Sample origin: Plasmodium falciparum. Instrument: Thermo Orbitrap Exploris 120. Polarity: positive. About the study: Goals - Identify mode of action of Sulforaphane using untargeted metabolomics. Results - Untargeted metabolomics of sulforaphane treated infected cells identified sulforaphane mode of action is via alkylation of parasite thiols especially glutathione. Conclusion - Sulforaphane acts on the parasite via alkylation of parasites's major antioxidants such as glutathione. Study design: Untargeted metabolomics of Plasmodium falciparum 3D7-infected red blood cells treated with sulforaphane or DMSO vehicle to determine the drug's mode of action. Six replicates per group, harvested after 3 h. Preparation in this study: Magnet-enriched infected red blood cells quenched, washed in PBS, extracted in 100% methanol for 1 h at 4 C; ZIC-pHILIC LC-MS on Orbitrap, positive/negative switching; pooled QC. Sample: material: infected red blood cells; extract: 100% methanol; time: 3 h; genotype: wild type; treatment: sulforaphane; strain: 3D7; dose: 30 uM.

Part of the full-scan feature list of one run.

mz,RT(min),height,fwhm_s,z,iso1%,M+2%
80.508,17.99,4.1e5,12,-,-,-
695.439,18.00,8.5e5,7,-,-,-
435.325,18.00,8.1e5,6,-,-,-
640.679,18.00,7.1e5,7,-,-,-
624.305,18.00,6.9e5,15,-,-,-
664.602,18.00,4.5e5,7,-,-,-
645.408,18.02,1.7e6,22,-,-,-
656.415,18.02,1.5e6,19,-,-,-
697.522,18.02,1.4e6,15,-,-,-
641.006,18.02,8.7e5,24,-,-,-
187.126,18.02,7.0e5,16,-,-,-
695.549,18.02,5.7e5,5,-,-,-
652.321,18.02,5.5e5,8,-,-,-
453.279,18.02,5.3e5,13,-,-,-
796.747,18.02,5.3e5,6,-,-,-
453.253,18.02,4.1e5,6,-,-,-
680.650,18.03,1.0e6,13,-,-,-
624.236,18.03,5.8e5,142,-,-,-
454.324,18.05,1.6e6,6,-,-,-
396.332,18.05,1.1e6,21,-,-,-
641.107,18.05,1.1e6,8,-,-,-
703.500,18.05,8.5e5,16,-,-,-
649.511,18.05,7.6e5,5,-,-,-
791.563,18.05,6.3e5,27,-,-,-
679.440,18.05,6.2e5,12,-,-,-
699.548,18.05,6.0e5,27,-,-,-
686.202,18.05,5.6e5,20,-,-,-
746.969,18.05,4.7e5,5,-,-,-
597.433,18.05,4.7e5,31,-,-,-
451.328,18.05,3.5e5,13,-,-,-
227.181,18.06,2.1e6,24,-,-,-
680.476,18.06,1.7e6,28,-,-,-
227.168,18.06,1.5e6,26,-,-,-
649.610,18.06,1.3e6,11,-,-,-
423.183,18.06,1.2e6,29,-,-,-
649.911,18.06,1.2e6,7,-,-,-
202.217,18.06,1.1e6,26,-,-,-
654.315,18.06,8.8e5,7,-,-,-
616.299,18.06,8.7e5,7,-,-,-
698.526,18.06,6.2e5,24,-,-,-
656.304,18.06,5.7e5,9,-,-,-
679.419,18.06,5.4e5,12,-,-,-
454.381,18.06,3.6e5,14,-,-,-
636.504,18.08,1.5e6,11,-,-,-
620.483,18.08,1.4e6,5,-,-,-
632.490,18.08,9.7e5,11,-,-,-
610.288,18.08,7.3e5,9,-,-,-
624.395,18.08,6.7e5,10,-,-,-
566.930,18.08,6.1e5,29,-,-,-
292.227,18.08,5.8e5,16,-,-,-
470.342,18.08,4.7e5,18,-,-,-
652.594,18.08,4.5e5,6,-,-,-
662.503,18.08,3.8e5,7,-,-,-
227.188,18.08,3.7e5,40,-,-,-
667.121,18.09,1.4e6,6,-,-,-
644.500,18.09,1.3e6,5,-,-,-
671.625,18.09,9.0e5,9,-,-,-
412.305,18.09,7.8e5,20,-,-,-
113.337,18.09,6.1e5,5,-,-,-
623.295,18.09,5.6e5,16,-,-,-
169.879,18.09,4.5e5,14,-,-,-
645.308,18.11,2.0e6,8,-,-,-
790.560,18.11,1.3e6,31,-,-,-
650.012,18.11,9.8e5,12,-,-,-
752.597,18.11,7.7e5,8,-,-,-
617.180,18.11,5.8e5,5,-,-,-
75.725,18.12,2.5e6,13,-,-,-
403.271,18.12,1.7e6,22,-,-,-
658.616,18.12,1.7e6,7,-,-,-
700.440,18.12,1.4e6,6,-,-,-
671.724,18.12,1.4e6,16,-,-,-
680.762,18.12,1.2e6,5,-,-,-
662.918,18.12,1.2e6,11,-,-,-
663.020,18.12,1.1e6,19,-,-,-
698.240,18.12,9.0e5,5,-,-,-
383.296,18.12,8.5e5,10,-,-,-
812.544,18.12,7.7e5,27,-,-,-
526.432,18.12,6.2e5,22,-,-,-
660.974,18.12,5.9e5,8,-,-,-
467.360,18.12,5.8e5,5,-,-,-
203.086,18.14,2.8e6,27,-,-,-
644.408,18.14,2.4e6,8,-,-,-
658.516,18.14,2.2e6,15,-,-,-
636.402,18.14,1.7e6,7,-,-,-
619.479,18.14,1.4e6,26,-,-,-
77.394,18.14,1.4e6,24,-,-,-
435.332,18.14,1.3e6,15,-,-,-
248.164,18.14,1.3e6,25,-,-,-
645.208,18.14,1.2e6,8,-,-,-
666.198,18.14,1.0e6,6,-,-,-
371.265,18.14,9.7e5,39,-,-,-
394.315,18.14,9.1e5,26,-,-,-
744.467,18.14,9.1e5,10,-,-,-
663.220,18.14,8.4e5,6,-,-,-
661.497,18.14,8.3e5,13,-,-,-
695.326,18.14,8.2e5,10,-,-,-
628.399,18.14,7.5e5,6,-,-,-
651.190,18.14,7.3e5,9,3,129,-
768.554,18.14,6.0e5,12,-,-,-
463.353,18.14,5.4e5,9,-,-,-
77.505,18.14,4.7e5,24,-,-,-
905.680,18.15,2.7e6,22,-,-,-
649.810,18.15,1.4e6,8,-,-,-
469.339,18.15,1.3e6,25,-,-,-
441.344,18.15,1.3e6,19,-,-,-
652.411,18.15,1.1e6,8,-,-,-
612.388,18.15,1.0e6,13,-,-,-
632.000,18.15,1.0e6,9,-,-,-
689.434,18.15,9.4e5,21,-,-,-
566.428,18.15,9.1e5,22,-,-,-
658.918,18.15,8.4e5,5,-,-,-
783.713,18.15,8.2e5,7,-,-,-
401.248,18.15,6.3e5,32,-,-,-
745.556,18.15,5.9e5,14,-,-,-
137.346,18.15,4.4e5,25,-,-,-
207.124,18.15,3.2e5,6,-,-,-
679.561,18.17,1.8e6,27,-,-,-
683.525,18.17,1.6e6,23,-,-,-
676.027,18.17,1.6e6,13,-,-,-
680.629,18.17,1.5e6,6,-,-,-
671.924,18.17,1.5e6,9,-,-,-
663.121,18.17,1.5e6,6,-,-,-
680.430,18.17,1.2e6,17,-,-,-
632.200,18.17,1.2e6,10,-,-,-
648.500,18.17,1.1e6,5,-,-,-
649.711,18.17,1.1e6,8,-,-,-
640.806,18.17,1.0e6,9,-,-,-
711.557,18.17,9.2e5,28,-,-,-
640.905,18.17,8.4e5,9,-,-,-
410.327,18.17,7.3e5,16,-,-,-
227.185,18.17,7.1e5,39,-,-,-
454.313,18.17,6.8e5,7,-,-,-
628.216,18.17,6.6e5,13,-,-,-
725.081,18.17,5.7e5,5,-,-,-
716.522,18.17,5.5e5,22,-,-,-
802.253,18.17,4.5e5,7,-,-,-
296.225,18.17,4.5e5,6,-,-,-
453.382,18.18,1.6e6,14,-,-,-
632.100,18.18,1.5e6,6,-,-,-
689.334,18.18,1.5e6,7,-,-,-
75.501,18.18,1.4e6,11,-,-,-
675.870,18.18,1.1e6,14,-,-,-
670.867,18.18,1.0e6,7,-,-,-
656.190,18.18,1.0e6,3,-,-,-
542.428,18.18,1.0e6,26,-,-,-
666.086,18.18,8.5e5,8,-,-,-
436.336,18.18,4.9e5,13,-,-,-
907.686,18.18,4.1e5,21,-,-,-
801.876,18.18,4.0e5,9,-,-,-
272.197,18.18,3.9e5,13,-,-,-
718.538,18.20,2.3e6,25,1,45,-
453.299,18.20,1.5e6,9,1,29,-
671.825,18.20,1.4e6,6,-,-,-
676.227,18.20,1.2e6,9,-,-,-
476.329,18.20,1.2e6,34,-,-,-
623.195,18.20,1.2e6,10,-,-,-
672.025,18.20,1.1e6,7,-,-,-
744.554,18.20,9.8e5,16,-,-,-
679.430,18.20,9.1e5,19,-,-,-
679.582,18.20,8.7e5,20,-,-,-
724.789,18.20,7.6e5,15,-,-,-
660.235,18.20,7.3e5,12,-,-,-
656.507,18.20,7.0e5,7,-,-,-
113.337,18.20,6.8e5,7,-,-,-
729.793,18.20,4.8e5,10,-,-,-
484.386,18.22,2.5e6,27,-,-,-
672.425,18.22,1.5e6,4,-,-,-
636.603,18.22,1.4e6,4,-,-,-
675.926,18.22,8.0e5,9,-,-,-
700.329,18.22,7.1e5,9,-,-,-
662.718,18.22,7.1e5,15,-,-,-
788.543,18.22,6.8e5,26,-,-,-
496.380,18.22,6.5e5,9,-,-,-
453.263,18.22,6.4e5,11,-,-,-
491.299,18.22,4.1e5,14,-,-,-
628.437,18.23,2.3e6,16,-,-,-
454.330,18.23,2.3e6,6,-,-,-
654.215,18.23,1.6e6,15,-,-,-
627.797,18.23,1.4e6,10,-,-,-
702.644,18.23,1.4e6,8,-,-,-
658.415,18.23,1.3e6,17,-,-,-
627.496,18.23,1.2e6,7,-,-,-
636.312,18.23,1.1e6,12,-,-,-
680.465,18.23,1.1e6,21,-,-,-
454.848,18.23,1.1e6,31,-,-,-
719.785,18.23,1.0e6,14,3,102,-
680.013,18.23,9.9e5,27,-,-,-
641.405,18.23,9.6e5,14,-,-,-
684.524,18.23,8.4e5,7,-,-,-
768.595,18.23,8.1e5,27,-,-,-
707.046,18.23,7.7e5,11,-,-,-
724.679,18.23,7.5e5,12,-,-,-
640.588,18.23,7.3e5,9,-,-,-
686.431,18.23,5.8e5,10,-,-,-
229.178,18.23,4.2e5,13,-,-,-
675.761,18.25,1.2e6,14,-,-,-
667.221,18.25,1.1e6,21,-,-,-
684.932,18.25,1.1e6,18,-,-,-
690.769,18.25,1.0e6,16,-,-,-
652.322,18.25,9.8e5,8,-,-,-
